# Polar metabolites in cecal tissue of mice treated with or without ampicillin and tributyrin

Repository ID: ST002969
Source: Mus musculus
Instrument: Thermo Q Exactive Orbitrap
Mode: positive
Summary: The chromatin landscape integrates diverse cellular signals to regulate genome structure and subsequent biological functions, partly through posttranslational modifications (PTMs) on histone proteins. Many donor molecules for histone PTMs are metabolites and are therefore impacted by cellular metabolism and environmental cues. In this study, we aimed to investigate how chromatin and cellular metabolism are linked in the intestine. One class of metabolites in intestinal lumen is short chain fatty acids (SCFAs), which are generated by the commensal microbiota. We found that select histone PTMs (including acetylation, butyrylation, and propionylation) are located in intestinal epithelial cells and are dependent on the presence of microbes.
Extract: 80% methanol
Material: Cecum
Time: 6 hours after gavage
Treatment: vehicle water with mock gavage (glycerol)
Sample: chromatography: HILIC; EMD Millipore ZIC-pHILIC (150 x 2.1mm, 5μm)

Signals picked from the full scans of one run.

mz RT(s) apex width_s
185.092 599 3.3e4 25
203.102 601 6.8e4 23
105.067 601 5.6e4 21
72.044 601 3.4e4 27
487.192 602 3.9e4 17
158.154 603 4.7e5 23
84.044 603 2.0e5 21
184.060 603 1.4e5 19
145.049 603 9.5e4 15
168.090 603 5.9e4 19
675.294 604 3.9e4 35
101.107 605 3.9e5 15
104.107 605 3.9e5 21
130.050 605 3.9e5 17
116.107 605 1.5e5 19
246.094 605 8.1e4 21
172.181 605 6.6e4 38
148.060 605 6.4e4 73
98.060 605 5.3e4 79
325.160 605 4.9e4 23
141.091 605 3.9e4 40
335.028 605 3.3e4 29
486.188 606 1.9e5 37
697.276 606 4.9e4 37
224.113 607 3.6e5 21
135.101 607 3.4e5 310
73.006 607 1.6e5 8
208.064 607 4.3e4 21
73.065 607 3.9e4 25
165.112 607 3.5e4 15
115.095 607 3.4e4 58
217.068 607 3.3e4 19
464.206 608 3.5e5 39
508.170 608 3.5e4 37
160.133 609 3.3e5 12
132.065 609 2.4e5 19
173.128 609 1.9e5 29
120.065 609 1.2e5 91
127.050 609 8.0e4 25
130.142 609 6.9e4 31
308.091 609 6.1e4 44
262.069 609 4.9e4 17
186.087 609 4.9e4 21
228.123 609 4.2e4 48
229.118 609 4.0e4 39
111.091 609 3.7e4 23
95.085 609 3.5e4 23
570.233 609 5.1e4 31
114.055 611 3.0e5 31
113.054 611 1.1e5 8
261.121 611 7.5e4 68
246.134 611 6.9e4 21
173.136 611 6.6e4 94
148.043 611 4.7e4 19
85.076 611 3.4e4 15
311.121 611 3.4e4 29
236.149 613 6.6e4 19
294.154 613 5.6e4 35
188.128 615 1.5e5 33
205.101 615 1.0e5 15
173.165 615 4.8e4 39
245.160 615 3.3e4 17
152.038 617 9.5e4 21
209.107 617 8.8e4 17
134.027 617 7.4e4 15
76.039 617 6.6e4 52
113.047 617 3.6e4 14
152.050 617 3.5e4 14
455.181 617 2.6e5 17
168.065 619 1.1e5 25
185.128 619 7.0e4 33
178.107 619 6.8e4 19
152.107 619 4.5e4 25
145.985 619 4.0e4 64
112.076 619 3.7e4 40
245.090 619 3.3e4 12
509.160 619 1.3e5 14
114.091 621 4.7e5 52
73.006 621 1.6e5 12
204.134 621 8.2e4 23
87.063 621 7.3e4 91
146.056 621 4.5e4 71
222.149 621 3.5e4 39
477.163 621 2.7e5 17
104.053 623 4.7e5 6
158.165 623 9.2e4 41
277.095 623 7.7e4 54
133.061 623 6.9e4 15
149.100 623 4.5e4 19
219.134 623 4.1e4 15
119.083 623 3.5e4 50
201.160 623 3.4e4 14
156.138 623 3.3e4 37
101.071 625 9.3e4 104
154.097 625 5.1e4 15
290.269 625 4.3e4 37
249.196 625 3.3e4 23
155.034 625 3.3e4 15
201.052 626 3.4e5 19
214.099 626 1.2e5 79
195.123 626 8.4e4 92
190.071 626 4.9e4 19
224.092 626 4.1e4 23
188.092 626 4.0e4 50
98.984 626 3.8e4 12
122.081 628 1.6e5 106
244.079 628 1.3e5 43
209.069 628 1.2e5 71
260.053 628 1.1e5 35
60.057 628 1.1e5 17
130.123 628 1.1e5 50
117.102 628 9.5e4 98
223.034 628 8.3e4 19
106.048 628 5.9e4 17
158.076 628 5.1e4 19
348.170 628 5.0e4 14
194.022 628 4.8e4 17
255.120 628 4.7e4 15
153.054 628 4.6e4 14
182.165 628 4.4e4 31
128.082 628 4.3e4 52
95.085 628 3.8e4 39
180.102 628 3.6e4 8
158.068 630 4.8e5 17
174.039 630 4.6e5 17
206.100 630 2.4e5 17
147.076 630 2.1e5 21
102.055 630 1.8e5 21
107.065 630 9.7e4 19
151.058 630 9.4e4 14
157.071 630 9.2e4 15
127.015 630 8.7e4 14
61.011 630 7.9e4 14
417.245 630 7.7e4 14
155.075 630 7.4e4 17
63.017 630 5.6e4 19
108.060 630 5.6e4 15
114.128 630 5.2e4 14
111.059 630 4.6e4 17
168.077 630 4.0e4 79
151.056 630 3.6e4 19
193.118 630 3.3e4 14
199.169 630 3.3e4 17
73.005 632 2.6e5 15
243.053 632 1.0e5 14
140.044 632 6.6e4 15
166.072 634 4.7e5 19
201.039 634 2.2e5 17
213.123 634 2.0e5 60
204.028 634 6.6e4 17
105.056 634 5.4e4 14
275.103 634 4.1e4 17
249.061 634 3.5e4 15
242.069 634 3.3e4 12
139.098 636 1.8e5 44
245.149 636 1.2e5 31
174.076 636 1.0e5 23
232.040 636 8.8e4 54
188.054 636 7.6e4 15
102.066 636 7.3e4 96
106.075 636 7.2e4 70
216.066 636 7.1e4 54
283.123 636 6.4e4 17
246.095 636 5.8e4 15
193.095 636 5.3e4 33
200.036 636 5.1e4 15
253.122 636 4.9e4 29
262.069 636 4.1e4 12
230.186 636 3.7e4 14
219.097 636 3.4e4 14
445.165 636 2.2e5 64
153.041 638 1.1e5 14
236.073 638 1.1e5 41
124.059 638 4.1e4 23
60.064 638 4.0e4 21
146.117 638 3.9e4 25
184.060 638 3.9e4 17
173.092 638 3.7e4 31
214.180 638 3.5e4 27
147.113 638 3.5e4 10
153.066 638 3.5e4 21
59.049 638 3.4e4 17
97.039 638 3.4e4 23
148.133 640 4.6e5 12
315.158 640 2.0e5 64
175.023 640 1.0e5 21
168.149 640 6.2e4 23
138.091 640 5.2e4 19
236.113 640 3.9e4 37
149.117 640 3.7e4 58
273.048 640 3.7e4 15
183.101 640 3.5e4 10
60.056 640 3.3e4 45
631.123 640 4.6e4 12
158.081 642 1.1e5 68
120.102 642 6.9e4 25
423.183 642 4.8e4 39
175.108 642 3.7e4 27
138.103 642 3.3e4 17
251.054 644 2.7e5 41
